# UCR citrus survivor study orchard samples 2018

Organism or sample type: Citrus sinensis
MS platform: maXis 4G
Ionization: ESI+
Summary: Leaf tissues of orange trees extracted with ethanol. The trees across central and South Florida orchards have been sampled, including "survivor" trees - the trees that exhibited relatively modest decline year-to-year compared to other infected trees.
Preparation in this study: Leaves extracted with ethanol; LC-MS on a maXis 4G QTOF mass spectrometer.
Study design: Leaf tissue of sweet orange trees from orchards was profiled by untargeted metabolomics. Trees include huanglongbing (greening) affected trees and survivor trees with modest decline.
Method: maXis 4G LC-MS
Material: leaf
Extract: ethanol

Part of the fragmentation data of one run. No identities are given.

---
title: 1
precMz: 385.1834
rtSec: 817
moz: [93.0308, 114.0638, 136.0531, 137.0538, 165.0514, 193.0825, 193.1220, 197.0939, 213.0704, 214.0320, 221.1162, 237.1075, 255.1188, 338.3457, 383.1660, 383.2046, 383.3216, 385.1846]
I: [196, 151, 228, 224, 160, 169, 164, 160, 183, 151, 160, 306, 315, 247, 589, 160, 233, 1000]

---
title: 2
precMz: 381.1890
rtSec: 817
moz: [101.0574, 123.0417, 139.0391, 167.0762, 193.0814, 193.1197, 205.0904, 209.0860, 223.0935, 242.0736, 245.1152, 251.0849, 307.1597, 321.1379, 379.1747, 379.2214, 379.3172, 381.1910]
I: [105, 293, 112, 94, 274, 98, 103, 143, 105, 91, 105, 131, 96, 145, 450, 312, 126, 1000]

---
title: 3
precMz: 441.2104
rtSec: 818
moz: [121.0601, 123.0483, 137.0589, 179.1015, 181.0695, 192.0667, 193.0853, 237.1035, 255.1290, 263.1194, 295.1568, 311.1497, 312.1483, 367.1718, 408.2118, 439.1931, 439.2315, 441.2141]
I: [559, 227, 266, 262, 188, 214, 336, 214, 275, 231, 205, 349, 314, 192, 214, 292, 555, 1000]

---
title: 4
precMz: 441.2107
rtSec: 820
moz: [95.0479, 123.0417, 137.0558, 179.0694, 183.0623, 197.0792, 197.1130, 209.0772, 237.1132, 253.1028, 281.1008, 289.1383, 312.1952, 331.2203, 407.7948, 439.1831, 439.2195, 441.2149]
I: [162, 1000, 212, 235, 459, 432, 185, 162, 232, 286, 247, 174, 197, 158, 185, 212, 162, 737]

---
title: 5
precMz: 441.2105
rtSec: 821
moz: [123.0406, 125.0231, 137.0550, 181.0798, 193.0857, 235.1302, 237.0974, 239.0888, 251.1286, 253.1022, 255.1188, 270.1654, 299.1161, 311.1439, 439.1846, 439.2331, 439.3003, 441.2151]
I: [702, 164, 277, 170, 440, 155, 140, 188, 158, 217, 259, 170, 125, 235, 238, 568, 140, 1000]

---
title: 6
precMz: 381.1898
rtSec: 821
moz: [115.0977, 121.0626, 123.0436, 137.0614, 138.0635, 179.0721, 179.1156, 193.0818, 193.1206, 209.0798, 233.1552, 252.1568, 255.1316, 291.1925, 296.1610, 379.1743, 379.2448, 381.1844]
I: [137, 275, 349, 345, 222, 176, 144, 211, 197, 556, 204, 148, 169, 137, 158, 732, 401, 1000]

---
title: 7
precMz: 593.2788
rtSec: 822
moz: [123.0428, 251.1193, 277.1470, 309.1244, 310.3081, 338.3414, 434.2445, 445.2032, 446.2193, 460.2245, 474.1994, 505.2208, 533.2654, 534.2493, 590.5072, 591.3123, 591.3928, 593.2753]
I: [217, 104, 93, 92, 243, 203, 103, 146, 108, 108, 92, 143, 92, 92, 122, 195, 111, 1000]

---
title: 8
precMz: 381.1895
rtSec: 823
moz: [101.0631, 124.0504, 131.0865, 137.0593, 164.0805, 193.0890, 195.1002, 219.8141, 223.0901, 251.0813, 282.0401, 283.1824, 311.0957, 321.1701, 379.1773, 379.2176, 379.2473, 381.1940]
I: [250, 184, 246, 294, 193, 268, 197, 189, 298, 219, 211, 197, 193, 329, 509, 509, 324, 1000]

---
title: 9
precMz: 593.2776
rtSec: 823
moz: [165.0920, 181.0821, 211.0875, 224.1046, 277.1462, 310.3144, 312.3212, 337.1283, 445.2197, 461.2335, 463.2347, 491.2315, 533.2613, 534.2583, 590.5457, 591.3176, 591.4260, 593.2779]
I: [88, 101, 94, 81, 88, 111, 172, 83, 99, 122, 83, 84, 264, 93, 81, 169, 84, 1000]

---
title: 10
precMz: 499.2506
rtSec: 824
moz: [95.0854, 139.0749, 164.0798, 181.0853, 193.0743, 197.0777, 205.1225, 223.0907, 239.1274, 251.0952, 251.1256, 259.1783, 309.1338, 365.2504, 454.2256, 497.2303, 497.2863, 499.2507]
I: [204, 151, 154, 256, 157, 210, 157, 157, 213, 231, 167, 173, 299, 148, 154, 336, 435, 1000]

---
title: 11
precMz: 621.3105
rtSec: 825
moz: [83.0846, 119.0883, 177.0914, 221.1141, 267.9470, 282.3127, 340.3706, 391.3549, 460.2308, 461.2346, 487.2518, 505.2163, 540.0121, 543.2499, 561.2824, 562.3030, 583.0129, 621.3113]
I: [76, 66, 78, 93, 78, 63, 73, 85, 254, 125, 75, 130, 79, 69, 140, 85, 75, 1000]

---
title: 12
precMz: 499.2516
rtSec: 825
moz: [101.0720, 121.0637, 123.0406, 131.0695, 179.0690, 183.1139, 184.9838, 209.0793, 219.0297, 222.0880, 225.0732, 239.0910, 255.1234, 424.2622, 496.2588, 497.2117, 497.2531, 499.2532]
I: [332, 278, 356, 244, 229, 210, 224, 371, 215, 200, 210, 229, 322, 215, 234, 537, 708, 1000]

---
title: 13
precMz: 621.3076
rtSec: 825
moz: [181.0930, 212.9117, 249.2295, 268.9806, 289.1674, 368.3893, 389.1683, 419.2370, 431.1860, 434.2372, 462.2564, 496.3989, 505.2395, 533.2575, 561.2829, 562.2852, 619.4589, 621.3106]
I: [66, 48, 58, 65, 59, 58, 79, 49, 53, 51, 77, 71, 58, 66, 171, 77, 81, 1000]

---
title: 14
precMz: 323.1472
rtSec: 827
moz: [123.0430, 137.0436, 137.0563, 180.0758, 191.0727, 193.0826, 209.0848, 227.0871, 235.1292, 237.1057, 242.1644, 251.1335, 265.1056, 265.1606, 295.1052, 321.1367, 321.2018, 323.1469]
I: [47, 23, 24, 25, 34, 51, 87, 25, 32, 35, 29, 28, 65, 26, 24, 104, 41, 1000]

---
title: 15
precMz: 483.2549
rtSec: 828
moz: [123.0427, 137.0572, 170.9937, 181.0855, 190.0154, 196.0439, 209.0771, 221.1160, 223.0981, 237.1105, 239.1190, 251.1156, 253.1096, 266.1200, 372.1693, 445.2635, 481.2492, 481.3376]
I: [202, 168, 315, 248, 244, 160, 181, 290, 214, 437, 214, 164, 219, 160, 315, 235, 1000, 219]

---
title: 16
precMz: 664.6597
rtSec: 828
moz: [147.1156, 197.0763, 262.2491, 264.2716, 265.2515, 268.2727, 278.2839, 282.2751, 300.2865, 301.2995, 382.4096, 393.2167, 396.4259, 463.3578, 646.6526, 661.4553, 662.5528, 664.6555]
I: [276, 314, 362, 676, 267, 276, 267, 1000, 409, 319, 595, 291, 271, 376, 490, 276, 367, 853]

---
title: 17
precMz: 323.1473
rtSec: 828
moz: [123.0389, 125.0982, 163.0803, 185.1193, 191.0688, 193.1228, 209.0778, 233.1469, 237.1104, 251.0939, 263.1266, 265.1062, 279.9721, 321.1307, 321.1645, 321.2026, 321.2388, 323.1489]
I: [38, 26, 36, 28, 36, 30, 45, 47, 38, 54, 43, 63, 28, 84, 99, 86, 49, 1000]

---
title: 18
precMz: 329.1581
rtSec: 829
moz: [97.0673, 107.0780, 112.0481, 137.0481, 145.0840, 151.0748, 164.9371, 179.0597, 213.0939, 217.8808, 229.0445, 254.1115, 255.1216, 327.0912, 327.1416, 327.1836, 327.2652, 329.1592]
I: [112, 87, 90, 87, 90, 87, 177, 90, 78, 196, 121, 115, 140, 118, 239, 115, 118, 1000]

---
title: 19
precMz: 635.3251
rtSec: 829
moz: [153.0891, 250.2529, 254.2486, 264.2704, 266.2845, 268.2620, 296.3011, 350.3795, 351.1838, 364.3945, 433.2472, 434.2019, 459.2173, 533.2423, 561.2905, 564.3058, 633.4879, 635.3278]
I: [81, 155, 180, 138, 261, 89, 84, 87, 81, 106, 109, 87, 93, 84, 107, 84, 104, 1000]

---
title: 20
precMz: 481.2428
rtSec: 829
moz: [95.0847, 99.1206, 125.1301, 137.0575, 176.9865, 181.0559, 193.0858, 195.0958, 201.0387, 235.1355, 259.1961, 277.1801, 351.1788, 367.1595, 380.3059, 478.2625, 479.2288, 479.3711]
I: [400, 431, 421, 705, 453, 547, 768, 515, 410, 873, 663, 737, 694, 463, 494, 589, 1000, 515]

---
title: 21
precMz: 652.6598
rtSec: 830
moz: [236.2366, 250.2511, 251.2602, 264.2689, 265.2743, 266.2872, 268.2646, 282.2704, 284.2644, 284.2894, 300.2940, 378.4076, 396.4211, 632.6232, 632.6514, 634.6540, 650.6486, 652.6664]
I: [183, 228, 94, 878, 129, 304, 101, 116, 92, 120, 120, 96, 232, 154, 137, 180, 501, 1000]

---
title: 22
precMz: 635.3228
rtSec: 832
moz: [247.1624, 250.2622, 252.2767, 264.2688, 270.2787, 282.2810, 396.4162, 435.2440, 446.2135, 447.2235, 460.2315, 461.2348, 561.2792, 618.6153, 632.3241, 633.4471, 633.5535, 635.3223]
I: [134, 173, 134, 416, 178, 259, 134, 160, 181, 141, 215, 154, 469, 162, 147, 149, 183, 1000]

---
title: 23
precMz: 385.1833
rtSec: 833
moz: [121.0622, 123.0404, 123.0793, 137.0581, 165.0865, 169.0512, 179.0724, 181.0817, 197.0817, 197.1367, 255.1576, 271.1094, 295.1470, 311.1478, 361.2794, 383.1799, 383.2387, 385.1865]
I: [143, 244, 135, 347, 138, 126, 275, 163, 201, 132, 140, 138, 246, 281, 143, 330, 192, 1000]

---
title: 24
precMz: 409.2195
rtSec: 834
moz: [77.0067, 109.0990, 123.0417, 165.0921, 179.0747, 181.0870, 195.1003, 205.0816, 212.0986, 235.1311, 237.1071, 238.1105, 249.1021, 342.2065, 347.1789, 407.1668, 407.2038, 409.2177]
I: [90, 117, 197, 88, 92, 255, 193, 84, 88, 163, 218, 100, 105, 109, 193, 136, 496, 1000]

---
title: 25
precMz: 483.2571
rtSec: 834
moz: [97.0647, 123.0428, 166.0844, 177.0863, 195.1004, 195.9960, 221.0740, 223.0982, 237.0777, 237.1172, 251.1154, 293.1319, 293.1746, 351.1796, 365.1606, 480.2734, 481.2489, 483.2623]
I: [362, 451, 221, 366, 268, 324, 329, 310, 352, 244, 390, 230, 225, 291, 380, 263, 972, 1000]

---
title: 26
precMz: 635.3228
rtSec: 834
moz: [115.9703, 250.2276, 268.2683, 270.2743, 282.2798, 311.2983, 329.1540, 379.4153, 382.4074, 434.2437, 461.2312, 463.2203, 503.2277, 533.2699, 561.2847, 632.6465, 633.4374, 635.3210]
I: [85, 83, 212, 95, 175, 91, 114, 85, 105, 115, 117, 101, 93, 117, 118, 77, 95, 1000]

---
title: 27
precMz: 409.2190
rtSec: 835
moz: [123.0405, 179.0692, 181.0824, 195.0975, 203.1002, 221.1134, 235.1253, 237.1065, 261.1429, 269.0734, 291.1600, 295.1573, 325.1463, 347.1867, 349.1591, 407.2004, 407.2682, 409.2155]
I: [178, 400, 254, 282, 171, 248, 171, 162, 181, 162, 159, 187, 140, 251, 146, 432, 143, 1000]

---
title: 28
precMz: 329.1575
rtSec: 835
moz: [83.0112, 95.0784, 137.0564, 138.0594, 158.9662, 163.0933, 197.1043, 198.9855, 202.1657, 217.0855, 255.1215, 267.1651, 287.0035, 289.1512, 304.1238, 327.1415, 327.1753, 329.1599]
I: [106, 124, 115, 121, 109, 100, 124, 103, 112, 115, 517, 103, 103, 121, 133, 520, 287, 1000]

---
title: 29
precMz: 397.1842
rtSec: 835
moz: [121.0615, 123.0435, 163.0757, 181.0791, 196.0716, 197.0754, 209.0819, 211.0907, 221.1162, 221.1481, 235.0806, 237.1117, 253.1483, 323.1430, 341.1552, 395.1686, 395.2332, 395.2837]
I: [156, 286, 206, 168, 177, 391, 403, 428, 164, 160, 235, 286, 357, 185, 193, 1000, 370, 269]

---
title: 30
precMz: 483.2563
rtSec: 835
moz: [123.0424, 123.1176, 124.0479, 179.0579, 181.0840, 195.0669, 195.0961, 210.0877, 224.1044, 237.1092, 256.2393, 284.2614, 295.1508, 297.0884, 325.1644, 363.1804, 481.2549, 483.2572]
I: [296, 208, 204, 199, 241, 190, 338, 278, 241, 306, 199, 190, 486, 245, 208, 241, 560, 1000]

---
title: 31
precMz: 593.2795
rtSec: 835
moz: [181.0937, 235.0958, 253.0977, 271.1192, 283.2671, 291.1205, 295.1463, 310.3163, 345.2484, 355.0670, 437.0393, 461.2173, 533.2601, 591.3216, 591.3857, 591.4697, 591.6080, 593.2831]
I: [144, 214, 147, 211, 302, 172, 154, 354, 144, 140, 175, 179, 147, 333, 242, 232, 203, 1000]

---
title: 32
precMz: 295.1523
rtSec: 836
moz: [115.9667, 122.0315, 123.0413, 181.0830, 181.1208, 195.0675, 195.0956, 221.0856, 221.1103, 235.1284, 236.1810, 237.1075, 275.2071, 276.1583, 293.1407, 293.1689, 293.2145, 295.1516]
I: [35, 37, 155, 55, 34, 39, 45, 40, 58, 53, 35, 109, 36, 40, 177, 178, 107, 1000]

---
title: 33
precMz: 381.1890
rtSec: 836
moz: [135.0774, 137.0572, 138.0630, 179.0685, 181.0858, 191.0682, 193.0824, 209.0836, 283.1122, 305.1439, 307.1549, 321.1649, 337.1843, 364.1682, 379.1732, 379.2104, 379.2527, 381.1886]
I: [194, 128, 148, 350, 394, 148, 178, 158, 107, 142, 117, 128, 115, 115, 418, 317, 112, 1000]

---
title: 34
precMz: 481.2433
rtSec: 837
moz: [121.0668, 123.0402, 179.0733, 179.1049, 181.0567, 181.0850, 193.0838, 195.0653, 211.1007, 235.1358, 237.1143, 251.1293, 261.1481, 279.1194, 441.1218, 479.2213, 479.2985, 479.3398]
I: [387, 1000, 788, 664, 379, 453, 700, 591, 409, 526, 788, 482, 387, 423, 518, 766, 504, 379]

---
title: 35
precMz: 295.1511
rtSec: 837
moz: [123.0420, 163.0757, 170.0249, 177.0862, 179.0705, 195.0948, 207.1011, 226.9315, 235.1327, 237.1131, 243.1427, 256.2612, 266.1180, 277.2084, 293.1382, 293.1766, 293.2172, 295.1540]
I: [201, 47, 49, 61, 171, 53, 58, 50, 173, 347, 54, 52, 68, 52, 178, 180, 63, 1000]

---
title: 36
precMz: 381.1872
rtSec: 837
moz: [121.0620, 123.0425, 125.0956, 177.0872, 193.0838, 209.0770, 230.9311, 235.1310, 237.1122, 245.1188, 251.1323, 268.1228, 309.1323, 321.1260, 365.3073, 379.1357, 379.1818, 381.1889]
I: [108, 309, 174, 97, 138, 176, 88, 122, 192, 97, 158, 104, 167, 131, 93, 93, 257, 1000]

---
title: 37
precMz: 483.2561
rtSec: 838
moz: [85.1089, 123.0423, 124.0475, 181.0860, 195.0987, 237.1526, 254.1486, 255.2334, 294.1414, 307.1964, 312.1048, 323.1572, 335.1958, 395.2110, 459.2777, 481.2484, 481.4480, 483.2557]
I: [152, 298, 232, 187, 298, 149, 152, 183, 131, 183, 145, 228, 142, 131, 135, 578, 166, 1000]

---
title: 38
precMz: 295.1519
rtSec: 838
moz: [90.9751, 98.0597, 115.9560, 121.0538, 123.0399, 137.0580, 158.9618, 177.0894, 178.0482, 195.1081, 235.0939, 235.1294, 237.1106, 238.1243, 254.2939, 254.9656, 293.1361, 295.1533]
I: [96, 87, 100, 89, 82, 89, 82, 153, 75, 93, 107, 214, 269, 125, 91, 89, 105, 1000]

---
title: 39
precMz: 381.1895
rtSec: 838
moz: [123.0371, 137.0552, 181.0806, 183.0699, 191.0722, 193.0782, 223.1707, 231.0588, 237.1160, 319.2286, 321.1771, 354.3830, 369.2217, 379.1458, 379.1787, 379.2424, 379.2821, 381.1865]
I: [91, 179, 199, 88, 74, 119, 63, 73, 63, 69, 112, 65, 63, 80, 190, 106, 110, 1000]

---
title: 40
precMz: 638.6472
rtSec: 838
moz: [195.0995, 202.0644, 236.2360, 237.1071, 250.2581, 252.2697, 364.3895, 378.4141, 460.2295, 461.2402, 561.2910, 562.2841, 621.6282, 635.1406, 635.2833, 636.3317, 636.6582, 638.6488]
I: [155, 130, 132, 158, 178, 237, 247, 183, 140, 285, 293, 137, 145, 150, 145, 1000, 140, 832]

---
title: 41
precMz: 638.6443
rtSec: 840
moz: [205.0797, 254.2510, 266.2891, 268.2618, 269.2622, 282.2771, 364.3972, 382.3962, 432.1932, 561.2837, 582.3195, 601.6103, 620.6297, 635.3236, 636.3361, 636.5362, 636.6346, 638.6515]
I: [91, 142, 103, 89, 98, 100, 102, 127, 102, 105, 132, 103, 120, 377, 263, 123, 151, 1000]

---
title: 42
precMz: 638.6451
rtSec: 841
moz: [123.0415, 180.0748, 236.2436, 250.2547, 264.2701, 267.1148, 268.2613, 283.2766, 295.1531, 339.1734, 353.3987, 562.2915, 620.6303, 635.1390, 635.3224, 636.3237, 636.6537, 638.6439]
I: [186, 244, 184, 137, 269, 140, 365, 197, 162, 164, 142, 258, 137, 162, 619, 849, 269, 1000]

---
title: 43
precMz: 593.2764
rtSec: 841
moz: [219.1077, 223.0941, 310.3139, 311.1470, 312.3243, 327.3386, 340.3561, 435.2401, 461.2392, 462.2344, 492.2586, 505.2649, 533.2564, 534.2545, 590.3105, 591.3027, 591.4811, 593.2760]
I: [90, 109, 290, 122, 149, 107, 97, 99, 153, 120, 177, 116, 168, 166, 103, 92, 143, 1000]

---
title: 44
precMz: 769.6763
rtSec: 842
moz: [123.0416, 164.9828, 176.9846, 178.9986, 180.0018, 180.9810, 194.9946, 196.9782, 197.0113, 198.0095, 199.0019, 210.9894, 213.0049, 214.9862, 229.0041, 767.3957, 767.7619, 769.6749]
I: [111, 197, 113, 500, 199, 299, 481, 207, 266, 162, 107, 168, 146, 113, 102, 119, 109, 1000]

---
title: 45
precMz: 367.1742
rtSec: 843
moz: [99.0817, 123.0403, 137.0569, 165.0875, 179.0671, 193.0828, 219.1373, 237.0724, 237.1104, 239.1672, 249.1035, 293.1378, 307.1498, 307.1944, 311.1839, 365.1609, 365.1916, 367.1740]
I: [206, 500, 444, 169, 246, 460, 169, 185, 294, 165, 190, 439, 173, 250, 181, 427, 774, 1000]

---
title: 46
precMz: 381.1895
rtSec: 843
moz: [123.0100, 123.0407, 137.0537, 138.0575, 153.0542, 179.0683, 193.0866, 209.0767, 223.0965, 237.1110, 253.1420, 255.1314, 267.1202, 291.1332, 379.1501, 379.2041, 379.2521, 381.1877]
I: [104, 226, 183, 93, 106, 127, 93, 100, 134, 156, 177, 134, 122, 97, 149, 283, 188, 1000]

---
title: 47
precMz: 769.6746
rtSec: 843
moz: [162.9693, 179.0034, 180.0016, 180.9800, 194.9953, 196.9733, 197.0103, 210.9930, 213.0079, 214.0065, 214.9899, 219.1020, 229.0025, 237.1069, 767.3937, 767.4589, 767.6130, 769.6715]
I: [131, 407, 119, 168, 364, 155, 151, 121, 227, 168, 137, 98, 247, 137, 112, 119, 108, 1000]

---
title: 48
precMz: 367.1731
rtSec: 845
moz: [123.0414, 137.0597, 164.0771, 173.0984, 181.0854, 197.0784, 207.0962, 209.0464, 209.0781, 237.1095, 239.0897, 253.1026, 279.1538, 293.1699, 348.2260, 365.1483, 365.2305, 367.1700]
I: [315, 771, 250, 141, 200, 147, 150, 147, 256, 580, 212, 171, 141, 224, 144, 397, 165, 1000]

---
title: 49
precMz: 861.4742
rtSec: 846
moz: [80.0246, 165.0545, 193.0871, 194.1199, 198.9637, 201.1212, 270.9858, 301.2165, 322.3427, 329.0253, 330.0276, 544.5112, 583.2515, 584.2552, 605.2490, 606.2486, 859.4582, 861.4774]
I: [27, 31, 38, 36, 47, 29, 27, 26, 26, 245, 47, 26, 159, 56, 205, 59, 29, 1000]

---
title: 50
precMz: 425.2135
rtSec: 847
moz: [121.0629, 131.0903, 139.0343, 161.1301, 179.1020, 181.0848, 195.0995, 237.1129, 251.1303, 253.1182, 293.1408, 295.1553, 351.1742, 363.1780, 365.2250, 423.1674, 423.2032, 425.2142]
I: [431, 150, 121, 118, 186, 170, 131, 144, 248, 127, 255, 320, 131, 147, 121, 141, 353, 1000]

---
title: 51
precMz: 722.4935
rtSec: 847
moz: [327.0777, 383.1436, 439.2046, 495.2652, 496.2736, 497.2735, 551.3305, 552.3295, 607.3915, 663.4536, 664.4577, 685.3613, 685.4367, 686.4405]
I: [56, 27, 23, 84, 41, 27, 100, 52, 36, 125, 71, 34, 1000, 244]

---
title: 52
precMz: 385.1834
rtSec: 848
moz: [123.0430, 124.0443, 137.0599, 155.0742, 163.0660, 179.1521, 193.0840, 195.1008, 197.0784, 223.0931, 237.1165, 267.1201, 317.0937, 331.0823, 356.0794, 382.2260, 383.1736, 385.1822]
I: [150, 225, 547, 141, 170, 164, 329, 254, 314, 208, 161, 158, 130, 133, 133, 127, 579, 1000]

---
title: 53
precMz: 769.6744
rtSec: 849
moz: [123.0416, 151.0785, 164.9894, 165.0510, 179.0023, 179.1066, 180.9761, 194.9947, 196.9736, 213.0068, 223.0930, 228.9987, 230.9833, 237.1140, 339.1588, 349.1979, 767.6958, 769.6713]
I: [126, 112, 153, 182, 425, 103, 211, 452, 130, 110, 148, 148, 115, 189, 110, 112, 128, 1000]

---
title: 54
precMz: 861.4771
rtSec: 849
moz: [123.0421, 264.2669, 270.9867, 271.9895, 286.9813, 288.9974, 301.2116, 302.2178, 323.1884, 329.0254, 355.0734, 583.2493, 605.2379, 606.2260, 606.2635, 607.2427, 608.2536, 861.4779]
I: [32, 24, 55, 31, 36, 34, 47, 29, 26, 69, 27, 83, 210, 26, 21, 27, 21, 1000]

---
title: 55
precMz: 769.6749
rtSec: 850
moz: [138.0657, 147.1200, 164.9840, 179.0017, 179.9992, 180.9770, 194.9942, 197.0151, 198.9853, 199.0092, 210.9955, 213.0042, 229.0026, 239.0935, 435.2676, 453.2146, 767.4562, 769.6758]
I: [93, 109, 170, 161, 76, 140, 384, 76, 112, 91, 94, 110, 227, 121, 81, 100, 78, 1000]

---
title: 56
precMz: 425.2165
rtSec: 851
moz: [99.0457, 123.0408, 179.0707, 181.0811, 195.0981, 197.0788, 209.0804, 223.1013, 229.1050, 237.1095, 239.0922, 255.1224, 295.1427, 307.1581, 321.2032, 351.1819, 423.2100, 425.2174]
I: [122, 188, 197, 557, 177, 141, 199, 127, 133, 175, 191, 150, 125, 330, 147, 205, 485, 1000]

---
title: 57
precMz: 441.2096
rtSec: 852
moz: [103.9606, 123.0424, 123.0684, 163.0686, 181.0822, 195.0992, 231.0594, 238.1166, 251.1238, 255.1189, 309.1609, 311.0714, 311.1583, 349.1798, 365.1563, 379.2138, 439.2310, 441.2056]
I: [114, 268, 140, 114, 153, 221, 107, 125, 143, 174, 112, 101, 135, 125, 112, 109, 366, 1000]

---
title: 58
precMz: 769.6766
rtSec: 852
moz: [178.9996, 180.0014, 180.9790, 183.0010, 194.9975, 195.9987, 197.0124, 197.0826, 213.0058, 214.9863, 229.0006, 235.0554, 281.1054, 329.1627, 449.2929, 767.5457, 767.7388, 769.6751]
I: [538, 94, 143, 94, 267, 96, 160, 113, 94, 120, 173, 92, 89, 89, 167, 128, 97, 1000]

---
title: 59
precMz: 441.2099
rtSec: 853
moz: [123.0391, 137.0620, 163.0763, 164.0854, 177.0897, 179.0697, 181.0854, 197.0733, 207.0987, 209.0787, 237.1096, 251.1258, 253.1065, 279.1576, 366.1921, 439.2238, 439.2707, 441.2061]
I: [583, 130, 121, 130, 180, 225, 275, 154, 115, 121, 121, 228, 121, 216, 127, 687, 263, 1000]

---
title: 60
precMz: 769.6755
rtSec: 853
moz: [123.0436, 163.0754, 164.9878, 165.9850, 179.0013, 179.9969, 180.9810, 194.9967, 196.9795, 197.0116, 210.9954, 213.0081, 214.0068, 214.9859, 229.0018, 435.2776, 587.5598, 769.6792]
I: [144, 128, 433, 120, 487, 120, 198, 450, 174, 216, 166, 312, 133, 181, 258, 165, 128, 1000]

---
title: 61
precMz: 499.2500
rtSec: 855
moz: [123.0420, 167.0664, 189.0010, 195.0979, 197.0806, 211.1004, 227.0024, 237.1066, 253.1474, 255.1182, 265.1759, 271.1371, 293.1673, 295.1534, 369.1978, 409.2191, 497.2416, 499.2497]
I: [452, 205, 255, 437, 182, 236, 217, 289, 205, 217, 243, 194, 202, 240, 224, 221, 909, 1000]

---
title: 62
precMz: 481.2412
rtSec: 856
moz: [123.0419, 150.0686, 169.0184, 179.1011, 197.0799, 221.0789, 235.1307, 237.1073, 251.0875, 251.1259, 277.1432, 282.1535, 321.1511, 441.1058, 479.2265, 479.2608, 479.3517, 481.2466]
I: [718, 224, 233, 208, 208, 286, 416, 245, 229, 216, 425, 216, 204, 237, 433, 261, 229, 1000]

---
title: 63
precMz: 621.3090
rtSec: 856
moz: [223.0660, 289.1633, 319.1818, 333.1786, 350.3764, 351.1837, 383.1616, 433.2393, 448.2265, 449.2320, 459.2181, 460.2235, 461.2266, 505.2282, 561.2832, 617.4981, 618.4274, 621.3086]
I: [95, 87, 114, 103, 120, 120, 118, 118, 97, 97, 155, 105, 207, 130, 143, 122, 186, 1000]

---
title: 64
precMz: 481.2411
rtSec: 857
moz: [123.0464, 135.1164, 163.0757, 177.0905, 181.0913, 193.0823, 223.0960, 267.1177, 293.0892, 295.1186, 295.1585, 297.1412, 365.1714, 419.2034, 478.2237, 479.2112, 479.2668, 479.3370]
I: [575, 387, 519, 510, 528, 915, 1000, 462, 462, 377, 472, 472, 443, 481, 575, 585, 944, 406]

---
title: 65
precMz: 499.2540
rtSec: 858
moz: [123.0413, 137.0599, 151.1099, 181.0814, 195.1026, 197.0775, 223.0952, 235.1301, 237.1117, 261.1545, 269.1539, 311.1451, 316.7541, 321.1635, 369.1850, 497.2418, 497.2560, 499.2538]
I: [742, 137, 119, 192, 185, 146, 170, 182, 295, 146, 185, 137, 122, 131, 298, 477, 453, 1000]

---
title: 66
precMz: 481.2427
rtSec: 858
moz: [82.0734, 85.0984, 123.0423, 137.0587, 151.1443, 208.1301, 209.0813, 235.0864, 252.9868, 294.1222, 295.1539, 351.1754, 351.2025, 440.8268, 441.1177, 479.2152, 479.2644, 481.2455]
I: [203, 203, 452, 264, 213, 213, 563, 198, 289, 198, 548, 289, 208, 254, 325, 1000, 320, 746]

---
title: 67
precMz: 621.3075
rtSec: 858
moz: [197.0831, 237.1063, 284.2871, 323.1464, 333.2116, 337.2065, 382.3970, 431.1926, 434.2556, 460.2333, 463.3611, 561.2961, 562.2827, 593.3100, 617.5911, 619.3557, 619.4478, 621.3009]
I: [109, 106, 109, 130, 194, 106, 106, 150, 148, 282, 109, 316, 111, 145, 140, 181, 285, 1000]

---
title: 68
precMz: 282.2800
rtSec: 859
moz: [80.9486, 81.0698, 83.0835, 89.0624, 95.0811, 112.1222, 121.1000, 132.0836, 135.0973, 187.0851, 207.1284, 220.8722, 221.1515, 240.2723, 247.2489, 263.1290, 265.2367, 282.2764]
I: [102, 336, 429, 155, 155, 97, 142, 150, 142, 111, 97, 80, 212, 119, 155, 115, 142, 1000]

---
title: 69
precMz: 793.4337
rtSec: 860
moz: [104.0718, 148.0652, 179.0689, 179.9902, 180.0751, 181.0793, 197.0706, 263.2498, 364.2921, 478.3288, 492.1759, 518.2346, 532.2238, 536.5002, 551.2164, 790.6928, 790.7355, 793.4360]
I: [103, 84, 86, 84, 86, 86, 93, 107, 86, 78, 121, 115, 78, 111, 206, 119, 142, 1000]

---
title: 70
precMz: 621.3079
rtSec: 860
moz: [123.0412, 123.0840, 151.0720, 320.2202, 368.3914, 431.1934, 460.2181, 462.2399, 473.2377, 540.0018, 561.2892, 562.2897, 563.3104, 603.4022, 618.4796, 619.3686, 619.4373, 621.3152]
I: [131, 219, 145, 131, 195, 238, 258, 162, 167, 140, 323, 126, 140, 126, 153, 151, 227, 1000]

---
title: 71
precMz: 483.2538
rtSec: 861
moz: [80.0245, 81.0317, 123.0411, 131.0693, 137.0574, 223.1016, 293.1421, 295.1510, 305.2296, 307.1564, 310.1524, 311.1365, 353.1784, 354.1935, 413.2286, 421.2744, 481.2337, 481.2797]
I: [459, 413, 853, 440, 624, 504, 624, 376, 404, 385, 404, 413, 385, 578, 394, 413, 954, 1000]

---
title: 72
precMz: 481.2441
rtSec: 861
moz: [121.0649, 123.0446, 165.0873, 179.1088, 181.0789, 235.1283, 237.1098, 249.1052, 251.1220, 256.2626, 267.1210, 349.2126, 351.1737, 391.2086, 421.2076, 441.1226, 479.2299, 481.2405]
I: [93, 213, 119, 95, 115, 182, 209, 103, 113, 121, 150, 97, 123, 101, 91, 93, 186, 1000]

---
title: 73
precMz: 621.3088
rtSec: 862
moz: [111.0846, 221.1110, 227.9246, 254.2456, 307.1169, 368.3835, 433.2383, 445.1946, 533.2641, 559.4730, 561.2957, 618.3093, 618.4034, 619.2875, 619.4042, 619.4548, 619.5010, 621.3101]
I: [108, 222, 157, 114, 112, 142, 142, 123, 114, 148, 189, 104, 102, 142, 169, 225, 239, 1000]

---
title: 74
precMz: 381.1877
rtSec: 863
moz: [121.0642, 131.0524, 137.0615, 151.0860, 197.0831, 207.1020, 209.0825, 235.1294, 253.1113, 262.1378, 275.1611, 321.1679, 323.1462, 349.2060, 379.1672, 379.2134, 379.2850, 381.1869]
I: [133, 97, 169, 147, 159, 101, 167, 104, 128, 99, 126, 109, 142, 118, 469, 261, 147, 1000]
